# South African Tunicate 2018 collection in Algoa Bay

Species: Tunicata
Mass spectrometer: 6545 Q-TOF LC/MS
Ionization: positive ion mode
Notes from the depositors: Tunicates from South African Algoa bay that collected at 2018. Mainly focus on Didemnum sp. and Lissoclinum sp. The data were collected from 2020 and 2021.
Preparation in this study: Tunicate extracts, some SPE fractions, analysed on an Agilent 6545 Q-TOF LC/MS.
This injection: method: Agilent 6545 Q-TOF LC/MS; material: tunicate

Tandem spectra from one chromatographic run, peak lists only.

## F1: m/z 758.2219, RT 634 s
mz,intensity
147.0654,74
207.0299,71
221.0837,295
222.0857,88
281.0507,999
282.0518,372
283.0483,198
295.1044,83
341.0164,197
355.0700,313
356.0717,76
415.0360,130
416.0370,46
429.0887,360
430.0894,269
431.0858,140
432.0857,47
503.1069,703
504.1075,347
505.1059,312
506.1046,87
758.2219,542

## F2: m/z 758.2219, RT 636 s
mz,intensity
73.0464,697
147.0648,760
148.0658,114
207.0320,236
208.0336,60
221.0840,539
222.0859,81
223.0800,73
266.9979,153
281.0505,999
282.0514,284
283.0478,149
326.9651,146
327.9649,64
328.9642,51
341.0172,690
342.0171,234
343.0163,118
355.0694,175
356.0729,51
415.0366,184
417.0332,52

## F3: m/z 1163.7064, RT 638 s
mz,intensity
409.1526,72
868.8865,26
1048.0608,10
1071.6895,50
1080.6311,9
1163.7067,999

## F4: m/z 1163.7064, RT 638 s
mz,intensity
97.0634,404
194.1303,110
217.0431,260
279.1473,125
296.1237,130
393.2213,245
409.2216,244
437.2062,282
483.2261,210
703.4749,192
777.4750,104
817.4626,192
861.4469,483
907.4631,236
910.1622,84
979.6685,105
982.6839,187
984.7083,129
1072.6953,130
1073.7170,444
1074.7094,412
1163.7029,999

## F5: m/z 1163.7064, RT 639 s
mz,intensity
125.1324,47
1026.2122,37
1163.7028,999

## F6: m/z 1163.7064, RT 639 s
mz,intensity
71.0866,45
189.1609,46
453.1954,63
537.3871,87
620.5701,19
862.4631,49
1089.0332,9
1108.0842,46
1118.7264,37
1119.5233,53
1130.9294,30
1163.7052,999

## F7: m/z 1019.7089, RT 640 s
mz,intensity
593.3222,66
651.5500,67
884.4210,66
964.7343,68
1019.7065,999

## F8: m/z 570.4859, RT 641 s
mz,intensity
570.4855,999
570.6221,8
570.7961,7

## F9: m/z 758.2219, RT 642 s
mz,intensity
73.0455,111
109.0985,89
210.9925,97
221.0848,279
222.0801,55
281.0504,999
282.0495,253
283.0480,67
295.1042,142
297.1047,93
341.0154,388
355.0692,386
370.1189,98
415.0404,93
416.0332,87
429.0899,285
431.0858,184
503.1068,232
504.1049,181
505.1032,247
507.1036,107
758.2211,316

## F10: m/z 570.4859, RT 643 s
mz,intensity
64.9774,91
82.0255,240
97.0627,130
134.0555,38
138.0527,886
175.1481,224
177.1144,18
194.1114,178
217.1802,345
219.1560,34
552.4894,73
570.4885,999

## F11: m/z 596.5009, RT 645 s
mz,intensity
60.0537,96
107.0331,111
246.1888,34
258.1782,19
330.2749,190
346.2309,73
357.2509,42
411.2633,84
550.4900,22
596.5002,999

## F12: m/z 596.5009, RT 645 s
mz,intensity
81.0683,425
106.0718,281
173.0925,621
173.1327,999
386.2775,443
596.5004,51

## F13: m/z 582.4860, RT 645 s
mz,intensity
71.0487,32
121.1005,58
167.1087,25
582.4854,999

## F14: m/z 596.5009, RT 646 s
mz,intensity
83.0489,16
166.0906,6
579.3789,13
596.5020,999

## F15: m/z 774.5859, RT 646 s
mz,intensity
84.0169,11
265.1937,18
346.3081,11
347.3059,11
352.1400,29
434.3685,11
564.5041,5
579.4127,6
599.5172,8
642.4277,10
656.7042,37
758.7210,6
774.5843,999

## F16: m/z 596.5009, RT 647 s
mz,intensity
94.0229,91
118.0602,137
125.0418,218
192.1349,26
207.0992,63
234.1437,174
312.3293,79
330.2430,96
330.2737,221
374.2687,156
374.2909,17
475.1347,15
579.4951,25
596.4968,999

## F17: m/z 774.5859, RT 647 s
mz,intensity
185.0399,41
229.0649,15
615.7520,6
639.4042,61
761.2533,31
769.5783,29
774.5847,999

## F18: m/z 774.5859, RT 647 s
mz,intensity
125.0932,89
157.0462,59
201.0371,68
231.1684,80
299.2731,57
347.2138,24
347.3119,17
374.3342,76
398.3445,57
490.2930,67
496.3191,12
507.3590,29
521.3636,78
557.3928,11
577.4427,10
595.3976,35
595.5417,13
613.5516,34
642.5941,18
656.7211,31
774.5851,999

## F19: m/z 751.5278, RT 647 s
mz,intensity
141.0700,77
573.5353,19
576.3558,8
595.4682,73
596.4913,72
604.4023,16
707.4554,38
717.4322,31
733.5533,83
751.5269,999

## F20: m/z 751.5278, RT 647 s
mz,intensity
94.0641,108
367.2619,86
390.2420,80
443.3427,6
583.2672,99
625.4973,134
677.3898,74
707.5046,38
717.5549,36
719.5708,73
751.5327,999

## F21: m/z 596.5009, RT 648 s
mz,intensity
225.1116,24
596.4999,999

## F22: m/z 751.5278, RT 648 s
mz,intensity
97.1017,54
147.0373,23
266.1834,55
321.2792,17
441.1057,64
508.4486,103
716.6168,28
717.6015,9
718.6258,22
719.5620,18
733.5610,81
734.5553,45
751.5270,999

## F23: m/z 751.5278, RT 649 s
mz,intensity
290.2686,84
293.2069,164
297.1438,76
588.5357,96
663.4708,90
681.3934,37
706.5298,83
707.4731,82
718.5615,376
719.5954,36
733.5541,99
734.5822,71
751.5267,999

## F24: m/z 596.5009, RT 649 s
mz,intensity
127.1112,63
149.0945,71
309.2420,15
317.2062,12
551.5500,24
596.5018,999

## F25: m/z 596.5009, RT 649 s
mz,intensity
151.0296,410
194.1153,240
347.2786,96
596.5040,999

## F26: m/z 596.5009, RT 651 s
mz,intensity
175.1130,16
185.1328,274
233.1870,76
339.2842,106
447.2694,205
596.5024,999

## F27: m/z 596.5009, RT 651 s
mz,intensity
304.2575,312
362.2932,262
398.1833,451
429.3644,187
581.5912,120
596.4969,999

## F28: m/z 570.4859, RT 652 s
mz,intensity
109.1029,385
137.0932,260
217.1926,103
261.1855,102
570.4907,999

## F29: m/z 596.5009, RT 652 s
mz,intensity
57.0709,163
83.0864,999
95.0855,266
204.1349,558
230.1496,127
276.2025,380
596.4967,965

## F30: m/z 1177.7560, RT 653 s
mz,intensity
676.5486,49
1055.0846,146
1068.1361,30
1145.1837,49
1177.7551,999

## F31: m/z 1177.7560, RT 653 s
mz,intensity
137.1347,258
216.1000,67
608.9817,107
685.0089,54
715.5098,20
755.2433,22
899.6839,44
966.2819,7
1055.0822,47
1088.7594,52
1088.8253,8
1177.7599,999

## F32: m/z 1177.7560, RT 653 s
mz,intensity
72.0892,405
83.0861,220
95.0834,360
109.1019,446
207.0281,486
305.2456,547
395.2425,387
400.9814,317
715.4948,188
716.5043,392
732.5002,196
805.5015,399
806.5198,573
908.7698,238
997.7651,240
1071.7056,229
1086.7437,402
1087.7665,391
1088.7506,999
1119.9142,262
1122.0522,252
1177.7444,413

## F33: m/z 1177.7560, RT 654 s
mz,intensity
675.4645,280
980.0724,522
1055.1154,73
1177.7534,999

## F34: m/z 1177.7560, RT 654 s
mz,intensity
64.9775,750
221.0781,887
959.7578,352
969.0209,751
1038.9910,380
1088.6423,83
1088.7584,811
1089.7765,133
1103.2411,883
1103.7830,176
1150.0220,409
1177.7539,999

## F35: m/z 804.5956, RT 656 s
mz,intensity
288.0763,58
787.5351,53
804.5987,999

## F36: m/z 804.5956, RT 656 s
mz,intensity
185.0409,214
353.8299,32
423.4429,81
523.3040,98
554.3618,51
594.4363,79
671.5490,61
718.4514,21
746.4001,48
758.5035,79
785.8112,20
804.5961,999

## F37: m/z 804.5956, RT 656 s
mz,intensity
83.0089,629
111.1174,440
113.0212,692
142.0775,487
185.0418,560
193.0873,798
339.2323,195
346.2741,232
348.2851,519
376.3230,524
418.3186,170
454.3446,770
473.3609,199
495.3135,161
583.2264,924
804.5952,999

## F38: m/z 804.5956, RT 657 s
mz,intensity
62.9817,687
73.0430,589
81.0693,398
107.0103,142
113.0211,410
157.0453,49
185.0392,552
186.0482,57
201.1609,210
348.2831,516
359.2175,277
376.3109,140
377.3222,348
462.3540,119
619.8009,144
760.4348,202
804.5901,999

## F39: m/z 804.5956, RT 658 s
mz,intensity
109.1022,88
283.1494,99
348.2846,110
389.2444,67
394.2044,86
495.3070,87
804.5941,999

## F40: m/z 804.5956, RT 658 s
mz,intensity
60.0552,301
73.0462,364
84.0178,999
111.0794,701
185.0402,418
195.9949,319
348.2825,34
376.3188,574
462.3585,316
480.2798,115
494.3067,660
504.2887,254
522.3347,489
804.5953,914

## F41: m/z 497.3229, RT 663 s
mz,intensity
263.1038,47
272.2499,56
358.2374,141
371.2555,637
372.2594,37
469.3223,126
497.3275,999

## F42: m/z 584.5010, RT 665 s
mz,intensity
246.1800,39
344.2512,16
584.5042,999

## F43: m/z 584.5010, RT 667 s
mz,intensity
125.0585,132
151.0726,999
151.0979,51
167.1043,655
311.2877,371
501.4218,454
508.0404,284
584.4954,684

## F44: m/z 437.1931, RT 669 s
mz,intensity
89.0594,131
437.1950,999

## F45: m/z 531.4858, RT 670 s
mz,intensity
97.1029,92
105.0039,42
187.1095,18
264.2662,40
531.4870,999

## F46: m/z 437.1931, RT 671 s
mz,intensity
230.2465,246
437.1933,999

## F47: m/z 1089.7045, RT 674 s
mz,intensity
559.4675,81
625.5861,56
898.5526,51
955.7571,37
955.7897,12
1072.1034,9
1086.2596,57
1089.7032,999

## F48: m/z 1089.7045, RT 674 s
mz,intensity
83.0083,28
219.1195,108
291.0847,51
359.0603,82
383.2168,11
409.2144,48
479.3283,53
717.4815,58
717.5110,12
812.5898,55
847.6750,42
955.7681,66
997.7000,108
998.7070,16
1044.6876,55
1089.7061,999

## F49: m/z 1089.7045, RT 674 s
mz,intensity
57.0324,312
266.9970,137
386.2771,342
409.2214,692
410.2247,163
411.2832,237
490.4356,161
611.4545,139
703.4820,542
705.4824,184
709.5452,202
743.4665,161
907.6811,164
951.6917,218
952.6924,142
953.6881,501
997.6873,316
998.6978,225
1000.7838,209
1043.6903,327
1044.7025,290
1089.7051,999

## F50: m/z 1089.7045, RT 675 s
mz,intensity
579.5845,30
585.5014,32
611.4538,24
703.4740,33
832.6118,54
832.6778,8
835.6687,92
1089.7026,999

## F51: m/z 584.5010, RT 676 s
mz,intensity
55.0173,215
73.0638,672
208.1293,201
320.2524,396
382.0354,425
570.4526,145
584.5091,999

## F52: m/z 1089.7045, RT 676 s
mz,intensity
413.9377,83
447.1187,143
577.5031,113
659.4852,175
887.7930,24
1089.6997,999

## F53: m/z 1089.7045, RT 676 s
mz,intensity
149.0204,152
409.2147,223
703.4941,25
704.4822,159
798.6431,135
900.0528,47
956.6598,133
1026.6283,59
1044.7002,27
1053.7400,115
1058.6322,42
1089.7025,999

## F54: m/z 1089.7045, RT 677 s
mz,intensity
81.0686,701
175.1453,286
211.0927,179
243.9339,176
249.2171,184
333.2797,125
335.2491,135
409.2159,999
532.7953,121
657.4689,231
695.4445,280
703.5048,388
704.4771,359
706.4847,185
833.4621,226
952.6917,220
953.6956,170
997.7006,307
1043.6832,219
1044.6978,948
1046.7119,219
1089.7015,553

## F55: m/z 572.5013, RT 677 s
mz,intensity
91.0536,999
448.2827,144

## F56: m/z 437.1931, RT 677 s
mz,intensity
133.0841,25
437.1923,999

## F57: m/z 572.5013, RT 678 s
mz,intensity
97.1035,69
173.1314,39
572.5020,999

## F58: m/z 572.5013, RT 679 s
mz,intensity
533.4614,41
572.5016,999

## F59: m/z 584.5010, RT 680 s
mz,intensity
275.1962,172
403.2676,23
508.0399,161
584.5070,999

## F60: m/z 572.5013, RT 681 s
mz,intensity
239.1774,54
353.2423,79
572.4999,999
